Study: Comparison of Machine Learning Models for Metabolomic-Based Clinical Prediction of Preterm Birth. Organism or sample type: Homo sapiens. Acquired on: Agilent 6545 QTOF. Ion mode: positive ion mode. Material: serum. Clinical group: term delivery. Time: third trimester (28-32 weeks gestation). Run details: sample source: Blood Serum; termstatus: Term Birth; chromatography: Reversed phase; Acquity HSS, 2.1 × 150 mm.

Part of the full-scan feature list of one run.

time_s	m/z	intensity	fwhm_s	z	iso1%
258	273.130	1.5e3	4	-	-
258	208.094	1.0e3	4	-	-
258	712.387	7.9e2	8	1	44
258	224.128	8.2e2	3	-	-
258	135.080	1.6e3	4	-	-
258	147.030	9.9e2	84	-	-
258	552.313	9.3e2	5	-	-
258	862.494	8.9e2	11	-	-
258	109.101	7.8e2	5	-	-
258	267.172	6.2e2	6	-	-
258	364.221	5.9e2	16	-	-
259	363.197	4.8e3	4	1	14
259	878.497	2.0e3	10	-	-
259	234.110	1.9e3	3	-	-
259	271.114	1.7e3	5	-	-
259	254.174	1.0e3	3	-	-
259	432.278	6.1e2	3	-	-
259	254.136	3.8e3	3	-	-
259	781.444	8.5e2	17	-	-
259	170.095	7.3e2	5	-	-
260	202.180	2.5e3	4	1	19
260	539.269	8.9e2	4	2	74
260	214.105	2.0e3	3	-	-
260	386.203	1.0e3	4	-	-
261	197.078	4.4e3	4	1	9
261	733.329	1.4e3	4	2	73
261	263.149	1.1e3	3	-	-
261	211.132	8.3e2	5	-	-
261	763.434	1.8e3	18	-	-
261	283.114	1.3e3	14	-	-
261	419.756	6.3e2	13	2	59
262	207.063	2.2e3	15	-	-
262	136.075	1.3e3	5	-	-
262	189.050	9.6e2	4	-	-
262	114.091	9.1e2	4	-	-
262	400.219	8.5e2	14	-	-
262	196.094	4.2e3	4	-	-
262	247.141	9.3e2	3	-	-
263	179.067	1.3e3	6	-	-
263	120.055	1.2e3	3	-	-
263	217.098	7.7e2	3	-	-
263	303.140	3.3e3	7	1	12
263	238.102	2.9e3	2	-	-
263	240.094	1.1e3	4	-	-
263	173.107	7.3e2	4	-	-
264	293.083	3.9e3	3	1	8
264	161.057	7.7e2	3	-	-
264	235.070	1.7e3	3	-	-
264	377.177	1.2e3	4	-	-
264	237.068	6.5e2	3	-	-
265	477.305	1.4e3	10	-	-
265	497.272	1.2e3	24	-	-
265	284.146	8.1e2	3	-	-
265	402.235	4.0e3	4	1	18
265	230.084	3.1e3	3	1	17
265	172.133	8.0e2	3	-	-
265	155.033	7.0e2	4	-	-
266	255.119	2.1e3	7	-	-
266	183.101	2.1e3	4	-	-
266	238.110	1.5e3	4	-	-
266	303.166	7.9e2	9	-	-
266	111.117	1.2e3	3	-	-
267	263.115	1.4e3	3	3	38
267	506.277	6.9e2	12	-	-
267	275.136	4.3e3	3	1	15
267	253.147	6.5e2	3	-	-
267	971.555	3.1e3	12	1	49
267	171.099	1.6e3	4	-	-
267	242.149	1.1e3	3	-	-
267	347.159	1.0e3	4	-	-
267	394.167	9.2e2	4	-	-
267	497.773	6.9e2	11	-	-
267	248.125	6.3e2	5	-	-
268	764.435	8.5e2	21	1	42
268	285.130	2.5e3	3	-	-
268	139.075	1.3e3	4	-	-
268	475.290	6.0e2	12	-	-
268	209.114	2.2e3	4	-	-
268	251.088	1.4e3	4	-	-
268	989.564	1.1e3	13	1	51
268	848.486	8.7e2	23	-	-
269	455.261	3.1e3	5	1	23
269	207.099	2.3e3	9	-	-
269	257.098	1.5e3	5	-	-
269	212.118	6.2e2	3	-	-
269	149.552	6.1e2	3	-	-
269	254.174	9.7e2	4	-	-
269	565.189	6.1e2	4	-	-
269	407.223	2.7e3	4	1	19
269	267.120	2.7e3	8	-	-
269	223.153	1.7e3	3	-	-
269	155.107	8.5e2	7	-	-
269	331.171	6.1e2	6	-	-
270	240.180	3.4e3	3	-	-
270	179.067	2.5e3	5	-	-
270	185.128	2.4e3	3	-	-
270	511.287	8.1e2	13	1	40
270	553.308	7.8e2	13	-	-
270	562.312	6.4e2	8	-	-
270	258.131	1.1e3	7	-	-
270	254.136	1.0e3	3	-	-
270	175.074	3.1e3	3	1	9
270	301.151	6.2e2	5	-	-
271	120.081	2.6e3	3	-	-
271	194.115	1.4e3	3	-	-
271	818.476	3.6e3	8	1	46
271	874.502	1.3e3	17	-	-
271	153.091	7.6e2	14	-	-
271	260.154	1.8e3	10	1	17
272	552.806	1.2e3	11	1	30
272	197.115	2.7e3	4	-	-
272	186.112	7.2e2	3	-	-
272	191.029	1.1e3	3	-	-
273	513.303	3.2e3	12	1	26
273	566.329	2.0e3	10	1	38
273	959.554	7.4e2	22	-	-
273	123.044	6.2e2	4	-	-
273	124.991	6.0e2	4	-	-
273	608.340	1.6e3	13	1	37
273	129.091	1.0e3	5	-	-
273	166.086	1.3e3	4	-	-
273	170.118	1.0e3	3	-	-
273	289.159	8.9e2	4	-	-
273	230.139	6.2e2	4	-	-
274	111.080	1.0e3	8	-	-
274	985.569	9.4e2	16	1	59
274	875.503	7.4e2	18	-	-
274	248.125	1.1e3	3	-	-
274	617.345	9.6e2	11	-	-
274	561.811	8.5e2	11	-	-
274	180.101	8.3e2	3	-	-
274	294.690	8.0e2	3	-	-
274	295.114	5.9e2	14	-	-
274	386.203	2.6e3	4	1	23
274	253.140	2.4e3	5	1	17
274	608.841	8.0e2	9	-	-
275	588.373	1.2e3	4	1	40
275	224.127	8.5e2	3	-	-
275	261.109	5.8e2	3	-	-
275	123.080	1.9e3	7	-	-
275	218.174	1.9e3	3	1	13
275	421.203	6.3e2	4	-	-
275	617.847	6.3e2	11	-	-
275	257.135	4.6e3	3	1	11
275	358.208	1.2e3	4	-	-
275	196.096	8.4e2	6	-	-
276	273.130	1.6e3	7	-	-
276	125.095	6.0e2	7	-	-
276	525.287	3.8e3	3	1	21
276	199.131	1.8e3	4	-	-
276	324.143	9.5e2	6	-	-
276	283.162	9.4e2	6	-	-
276	237.160	1.7e3	3	-	-
276	119.085	8.4e2	8	-	-
277	347.166	1.9e3	7	-	-
277	138.062	1.7e3	5	-	-
277	402.235	1.2e3	4	-	-
277	83.530	7.6e2	3	-	-
277	104.044	3.3e3	4	-	-
277	58.065	3.2e3	4	-	-
277	393.181	7.0e2	3	-	-
277	239.070	4.2e3	4	1	11
277	193.081	3.0e3	5	-	-
277	124.036	1.6e3	6	-	-
277	251.146	1.6e3	3	2	24
277	145.101	1.0e3	6	-	-
277	118.051	1.0e3	5	-	-
277	143.060	7.9e2	4	-	-
277	106.991	7.1e2	4	-	-
277	114.091	6.7e2	4	-	-
277	389.203	6.1e2	5	-	-
278	210.098	2.2e3	2	2	24
278	287.151	1.9e3	3	2	26
278	245.086	1.3e3	5	-	-
278	337.211	1.1e3	5	-	-
278	403.219	1.1e3	4	-	-
278	153.554	9.2e2	6	-	-
278	201.091	8.0e2	4	-	-
278	393.197	6.4e2	3	-	-
278	265.104	1.8e3	4	1	17
278	311.079	1.7e3	7	-	-
278	451.249	1.4e3	3	-	-
278	135.080	1.4e3	4	-	-
278	173.096	8.0e2	7	-	-
278	664.376	7.6e2	16	-	-
278	145.050	6.8e2	7	-	-
279	929.544	1.9e3	11	-	-
279	139.075	1.5e3	4	-	-
279	203.044	1.1e3	3	-	-
279	97.065	1.1e3	20	-	-
279	149.096	9.5e2	6	-	-
279	241.140	6.5e2	4	-	-
279	469.277	6.1e2	7	-	-
279	328.069	6.0e2	11	-	-
279	221.078	1.9e3	5	-	-
279	137.096	9.5e2	6	-	-
279	252.159	8.0e2	3	-	-
279	192.101	2.3e3	3	-	-
279	234.122	1.4e3	4	-	-
279	663.874	9.1e2	14	-	-
279	263.125	7.3e2	4	-	-
280	195.099	4.2e3	5	-	-
280	307.100	1.0e3	3	-	-
280	615.345	6.7e2	16	-	-
280	183.063	3.8e3	4	1	8
280	930.547	9.1e2	12	-	-
280	673.380	6.9e2	15	-	-
280	199.028	6.2e2	3	-	-
281	233.114	3.5e3	3	-	-
281	144.549	3.1e3	7	-	-
281	205.044	1.4e3	3	-	-
281	719.408	1.2e3	17	-	-
281	120.531	8.3e2	3	-	-
281	149.552	6.1e2	4	-	-
281	262.088	6.0e2	3	-	-
281	728.914	7.8e2	9	-	-
282	279.119	9.7e2	9	-	-
282	285.005	8.7e2	3	-	-
282	269.098	4.3e3	3	1	10
282	472.237	1.1e3	3	2	28
282	213.073	8.1e2	4	-	-
282	261.156	7.9e2	3	-	-
282	672.878	7.7e2	15	-	-
282	678.395	6.8e2	14	-	-
282	162.559	6.6e2	3	-	-
282	163.549	5.8e2	3	-	-
282	287.145	5.8e2	5	-	-
282	257.135	4.3e3	3	1	10
282	169.086	1.9e3	4	-	-
282	250.143	1.9e3	4	-	-
282	143.118	1.8e3	3	-	-
282	289.101	1.3e3	3	-	-
282	211.057	1.0e3	4	-	-
282	750.426	6.9e2	12	2	56
283	386.203	3.2e3	3	1	24
283	728.413	1.2e3	9	1	36
283	467.263	7.2e2	3	-	-
283	727.410	6.1e2	12	2	72
283	569.313	2.6e3	3	1	23
283	103.054	2.6e3	3	-	-
283	471.736	1.8e3	4	1	16
283	211.131	1.8e3	4	-	-
283	775.444	9.4e2	11	2	57
283	783.947	9.1e2	11	2	98
283	719.910	8.5e2	10	2	77
283	298.128	6.1e2	4	-	-
283	223.110	1.6e3	3	-	-
283	625.373	1.1e3	11	-	-
283	357.117	7.2e2	4	-	-
283	839.982	7.0e2	12	-	-
283	268.151	6.3e2	3	-	-
283	91.054	5.8e2	5	-	-
284	452.736	1.4e3	5	2	56
284	283.114	1.7e3	7	-	-
284	219.098	1.5e3	4	-	-
284	265.120	1.2e3	2	-	-
284	301.161	7.7e2	10	-	-
285	624.371	3.1e3	12	-	-
285	830.475	1.0e3	12	2	72
285	735.437	2.6e3	17	-	-
285	921.429	9.0e2	3	-	-
285	323.093	7.6e2	3	-	-
285	597.765	6.0e2	3	-	-
285	461.218	1.0e3	4	-	-
285	383.130	9.4e2	4	-	-
285	774.942	8.9e2	11	-	-
285	257.090	6.3e2	3	-	-
285	307.113	6.3e2	6	-	-
285	343.135	5.9e2	5	-	-
286	677.397	1.5e3	12	-	-
286	839.481	1.0e3	11	-	-
286	363.477	6.8e2	3	3	64
286	253.140	4.6e3	6	1	11
286	525.739	9.8e2	3	2	51
286	495.276	7.1e2	4	-	-
286	217.082	6.4e2	3	-	-
286	414.234	6.4e2	19	-	-
287	209.114	4.0e3	7	-	-
287	121.088	3.2e3	3	-	-
287	126.593	1.4e3	3	-	-
287	231.099	1.4e3	6	-	-
287	554.249	1.2e3	3	2	56
287	382.485	7.9e2	3	3	66
287	587.335	6.4e2	12	-	-
287	592.345	6.3e2	7	-	-
287	573.222	6.1e2	2	2	44
287	289.160	5.9e2	18	-	-
287	261.069	9.5e2	4	-	-
287	103.089	6.0e2	4	-	-
287	726.414	6.0e2	17	-	-
287	736.439	9.8e2	19	-	-
287	234.148	9.1e2	3	-	-
288	112.534	6.4e2	4	-	-
288	132.039	6.2e2	4	-	-
288	269.135	3.5e3	11	1	14
288	345.150	1.8e3	3	-	-
288	391.192	1.6e3	6	1	20
288	685.103	1.4e3	4	2	44
288	791.998	1.2e3	5	-	-
288	227.087	9.6e2	11	-	-
288	684.851	9.0e2	4	-	-
288	111.525	7.4e2	4	-	-
288	161.057	2.9e3	3	-	-
288	685.354	1.2e3	4	-	-
288	791.798	1.1e3	4	-	-
288	189.050	9.7e2	3	-	-
288	405.758	6.0e2	11	-	-
289	197.078	2.3e3	4	-	-
289	306.205	2.3e3	3	1	21
289	122.059	1.8e3	4	-	-
289	864.407	1.0e3	3	1	38
289	792.199	1.0e3	5	-	-
289	260.139	8.4e2	3	-	-
289	792.400	7.4e2	5	-	-
289	886.010	7.2e2	11	2	115
289	267.155	7.1e2	7	-	-
289	165.088	2.7e3	3	1	12
289	215.125	1.5e3	4	-	-
289	941.544	7.5e2	14	2	84
289	847.504	7.2e2	19	-	-
290	676.669	1.7e3	3	3	105
290	95.086	1.3e3	4	-	-
290	311.079	1.1e3	4	-	-
290	120.538	6.5e2	3	-	-
290	580.344	6.1e2	5	-	-
290	698.403	6.1e2	13	2	74
290	144.549	1.4e3	4	-	-
290	191.067	1.3e3	8	-	-
290	475.323	1.2e3	3	1	26
290	613.338	1.1e3	3	1	29
290	318.165	1.1e3	4	2	26
290	153.554	8.6e2	3	-	-
290	950.547	8.1e2	11	-	-
290	203.065	8.0e2	7	-	-
290	123.080	2.8e3	4	-	-
290	233.114	1.4e3	6	-	-
290	224.126	1.4e3	3	-	-
290	151.075	8.2e2	3	-	-
290	263.086	8.2e2	4	-	-
290	109.101	6.7e2	9	-	-
290	819.164	6.5e2	6	2	56
291	297.180	3.3e3	4	1	15
291	201.112	1.7e3	4	-	-
291	957.569	1.1e3	17	1	54
291	538.808	1.0e3	15	1	27
291	788.465	9.9e2	15	1	61
291	655.734	8.8e2	7	-	-
291	483.274	8.6e2	14	2	50
291	247.054	2.5e3	4	-	-
291	172.133	9.7e2	7	-	-
291	655.534	8.1e2	6	-	-
291	951.050	6.2e2	12	2	71
291	141.536	9.4e2	4	-	-
291	137.059	7.4e2	4	-	-
291	124.534	6.9e2	3	-	-
291	212.125	6.6e2	8	-	-
291	272.185	6.2e2	5	-	-
292	157.085	1.9e3	5	-	-
292	98.975	7.9e2	4	-	-
292	207.099	5.0e3	4	1	9
292	229.104	3.8e3	6	1	10
292	317.155	1.8e3	9	-	-
292	195.118	7.8e2	7	-	-
292	200.059	6.8e2	3	-	-
292	846.504	1.6e3	19	-	-
293	98.044	1.1e3	4	-	-
293	352.164	3.2e3	3	1	22
293	257.135	9.2e2	4	-	-
293	271.060	8.8e2	4	-	-
293	143.070	6.2e2	4	-	-
293	372.224	1.0e3	3	-	-
293	315.136	1.0e3	4	-	-
293	182.087	8.6e2	10	-	-
294	997.579	6.2e2	14	-	-
294	649.876	9.9e2	15	-	-
294	539.310	9.1e2	11	-	-
294	281.185	6.0e2	5	-	-
294	809.470	5.9e2	12	2	77
294	483.288	8.2e2	3	-	-
295	594.343	1.1e3	16	1	37
295	167.106	1.1e3	6	-	-
295	133.099	7.7e2	4	-	-
295	265.140	1.0e3	7	-	-
295	265.190	8.5e2	3	-	-
295	297.093	8.0e2	3	-	-
296	199.093	2.1e3	3	-	-
296	182.190	1.1e3	4	-	-
296	594.844	6.9e2	16	2	57
296	340.177	1.3e3	3	2	31
296	199.130	6.5e2	4	-	-
296	275.125	6.0e2	15	-	-
296	217.154	3.4e3	3	1	11
297	383.195	1.3e3	3	-	-
297	178.086	1.2e3	3	-	-
297	435.218	1.0e3	6	-	-
297	136.075	7.6e2	4	-	-
297	486.189	6.5e2	3	-	-
297	345.187	6.3e2	9	-	-
297	109.064	2.5e3	4	-	-
297	169.086	2.4e3	4	1	12
